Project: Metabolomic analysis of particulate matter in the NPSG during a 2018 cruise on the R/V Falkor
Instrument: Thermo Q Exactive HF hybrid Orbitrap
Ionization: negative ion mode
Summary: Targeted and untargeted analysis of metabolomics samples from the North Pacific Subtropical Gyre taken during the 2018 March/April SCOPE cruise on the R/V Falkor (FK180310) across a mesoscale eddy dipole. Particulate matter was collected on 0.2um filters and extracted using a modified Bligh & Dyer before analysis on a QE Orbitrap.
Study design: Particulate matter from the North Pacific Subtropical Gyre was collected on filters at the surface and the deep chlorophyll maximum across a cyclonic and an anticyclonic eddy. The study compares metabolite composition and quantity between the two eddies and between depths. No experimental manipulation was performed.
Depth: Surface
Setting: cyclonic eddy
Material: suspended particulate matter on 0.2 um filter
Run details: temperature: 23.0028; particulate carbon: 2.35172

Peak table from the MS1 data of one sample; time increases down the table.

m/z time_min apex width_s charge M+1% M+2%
60.870 7.42 5.7e5 26 - - -
227.356 7.42 2.2e5 20 - - -
61.037 7.42 1.6e5 7 - - -
117.055 7.42 1.3e5 5 - - -
376.867 7.44 1.6e5 16 - - -
374.869 7.44 1.3e5 9 - - -
267.736 7.47 3.0e5 23 - - -
61.009 7.48 2.1e5 15 - - -
171.847 7.48 2.1e5 22 - - -
80.902 7.48 1.6e5 28 - - -
308.676 7.48 1.2e5 7 - - -
148.051 7.50 5.5e5 6 - - -
92.024 7.50 5.1e5 4 - - -
120.056 7.50 5.0e5 5 - - -
118.040 7.50 4.3e5 7 - - -
136.051 7.50 3.9e5 7 - - -
111.044 7.50 1.3e5 8 - - -
261.098 7.50 1.3e5 13 - - -
226.761 7.51 1.9e5 43 - - -
136.908 7.51 1.4e5 16 - - -
137.940 7.51 1.4e5 8 - - -
206.075 7.51 1.2e5 5 - - -
287.114 7.51 1.0e5 11 - - -
224.763 7.53 5.3e5 45 - - -
60.957 7.53 2.8e5 36 - - -
200.823 7.53 1.7e5 26 - - -
83.049 7.53 1.6e5 21 - - -
169.849 7.54 6.1e5 37 - - -
296.688 7.54 5.3e5 5 - - -
394.818 7.54 4.1e5 10 - - -
61.017 7.54 3.6e5 15 - - -
268.732 7.54 3.0e5 17 - - -
330.862 7.54 2.9e5 31 - - -
332.860 7.54 2.6e5 23 - - -
300.684 7.54 1.9e5 31 - - -
78.905 7.54 1.4e5 30 - - -
121.099 7.54 1.2e5 8 - - -
384.643 7.54 1.1e5 8 - - -
339.904 7.56 1.0e5 5 - - -
221.895 7.57 1.8e5 44 - - -
320.729 7.57 1.8e5 7 - - -
178.844 7.57 1.4e5 20 - - -
358.856 7.57 1.2e5 6 - - -
218.896 7.57 1.1e5 7 - - -
261.742 7.59 2.4e5 20 - - -
80.729 7.59 1.3e5 9 - - -
258.814 7.59 1.1e5 12 - - -
61.017 7.62 5.4e5 19 - - -
298.686 7.62 2.7e5 5 - - -
134.981 7.62 2.3e5 37 - - -
335.172 7.62 1.2e5 16 - - -
180.842 7.64 1.7e5 10 - - -
185.154 7.64 1.3e5 36 - - -
201.113 7.65 3.3e5 26 - - -
113.060 7.65 1.4e5 21 - - -
66.009 7.67 2.5e5 8 - - -
61.009 7.67 1.8e5 31 - - -
80.011 7.67 1.3e5 25 - - -
177.869 7.67 1.3e5 6 - - -
119.034 7.68 1.7e5 53 - - -
186.078 7.68 1.6e5 8 - - -
150.066 7.70 3.2e5 18 - - -
111.055 7.70 2.1e5 13 - - -
107.024 7.71 1.9e5 8 - - -
111.044 7.71 1.3e5 9 - - -
227.358 7.73 2.0e5 15 - - -
133.984 7.73 1.8e5 75 - - -
165.019 7.73 1.8e5 18 - - -
229.108 7.73 1.3e5 8 - - -
414.164 7.73 1.2e5 7 - - -
61.027 7.74 2.9e5 35 - - -
117.055 7.74 1.2e5 16 - - -
76.990 7.76 6.2e5 83 - - -
271.119 7.76 1.5e5 26 - - -
155.999 7.76 9.2e4 5 - - -
75.993 7.79 5.4e5 74 - - -
60.016 7.79 2.4e5 81 - - -
187.061 7.79 1.8e5 19 - - -
235.119 7.79 1.1e5 10 - - -
307.140 7.79 1.0e5 5 - - -
60.957 7.82 2.2e5 27 - - -
346.872 7.82 1.8e5 27 - - -
138.906 7.82 8.5e4 8 - - -
74.024 7.83 1.8e5 20 - - -
132.983 7.85 6.1e5 37 - - -
220.767 7.85 4.2e5 38 - - -
162.840 7.85 2.2e5 34 - - -
218.896 7.85 1.1e5 7 - - -
257.734 7.86 4.6e5 14 - - -
253.093 7.86 3.6e5 13 - - -
348.870 7.86 1.9e5 9 - - -
317.161 7.86 1.3e5 22 - - -
229.144 7.86 1.1e5 5 - - -
249.098 7.86 1.1e5 7 - - -
160.842 7.88 4.8e5 55 - - -
259.732 7.88 3.7e5 12 - - -
123.901 7.88 3.5e5 8 - - -
255.736 7.88 1.6e5 10 - - -
227.092 7.88 8.4e4 7 - - -
65.997 7.89 2.1e5 35 - - -
